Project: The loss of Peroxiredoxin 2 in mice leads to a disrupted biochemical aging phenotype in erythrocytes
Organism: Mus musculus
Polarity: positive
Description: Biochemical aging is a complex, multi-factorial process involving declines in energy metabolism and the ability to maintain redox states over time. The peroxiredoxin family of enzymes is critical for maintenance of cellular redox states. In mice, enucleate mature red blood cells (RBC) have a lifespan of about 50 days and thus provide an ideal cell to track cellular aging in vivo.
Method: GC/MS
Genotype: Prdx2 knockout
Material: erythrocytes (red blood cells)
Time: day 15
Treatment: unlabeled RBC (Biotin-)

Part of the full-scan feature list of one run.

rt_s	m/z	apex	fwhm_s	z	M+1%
884	103.0	5.5e5	2	-	-
884	61.1	5.3e5	1	1	11
884	53.1	5.1e5	1	-	-
884	196.2	5.0e5	1	-	-
884	209.2	5.0e5	5	-	-
884	89.2	4.5e5	1	-	-
884	313.3	4.4e5	2	-	-
884	195.2	4.4e5	1	-	-
884	198.3	4.4e5	2	-	-
884	90.1	4.3e5	1	-	-
884	283.3	4.2e5	1	1	27
884	103.6	3.8e5	2	-	-
884	235.2	3.5e5	2	1	24
884	184.2	3.3e5	2	-	-
884	66.2	3.2e5	1	-	-
887	280.7	3.4e5	2	-	-
892	206.3	4.5e5	5	-	-
901	72.3	3.1e5	2	-	-
905	96.0	3.2e5	12	-	-
908	72.4	4.3e5	3	-	-
910	72.5	4.2e5	1	-	-
919	206.2	3.3e5	5	-	-
920	72.4	3.3e5	2	-	-
921	206.5	4.3e5	3	-	-
926	206.3	4.4e5	4	-	-
933	280.7	3.8e5	1	-	-
934	206.5	4.3e5	2	-	-
938	146.7	4.2e5	1	-	-
941	206.2	3.6e5	7	-	-
943	133.1	3.2e5	9	-	-
944	206.4	3.8e5	2	-	-
947	206.4	3.6e5	1	-	-
953	311.3	3.4e5	4	-	-
953	311.5	3.2e5	3	-	-
956	206.4	4.6e5	3	-	-
962	72.6	6.6e5	1	-	-
967	206.5	6.9e5	3	-	-
979	72.5	5.8e5	2	-	-
983	311.3	1.5e6	1	1	23
988	206.5	5.1e5	2	-	-
990	206.4	5.0e5	1	-	-
995	206.2	4.0e5	3	-	-
997	206.4	3.9e5	3	-	-
1000	206.1	3.1e5	3	-	-
1002	72.3	3.6e5	1	-	-
1005	206.3	4.6e5	5	-	-
1011	206.3	5.8e5	4	-	-
1018	280.7	5.1e5	2	-	-
1021	206.2	4.4e5	4	-	-
1033	206.4	3.9e5	3	-	-
1034	72.5	3.7e5	3	-	-
1035	206.1	3.1e5	2	-	-
1041	206.3	4.7e5	3	-	-
1043	311.4	4.1e5	2	1	27
1049	72.4	4.8e5	4	-	-
1053	96.0	3.2e5	10	-	-
1058	206.3	5.2e5	4	-	-
1065	280.6	3.8e5	3	-	-
1066	206.2	3.5e5	2	-	-
1071	72.5	3.0e5	1	-	-
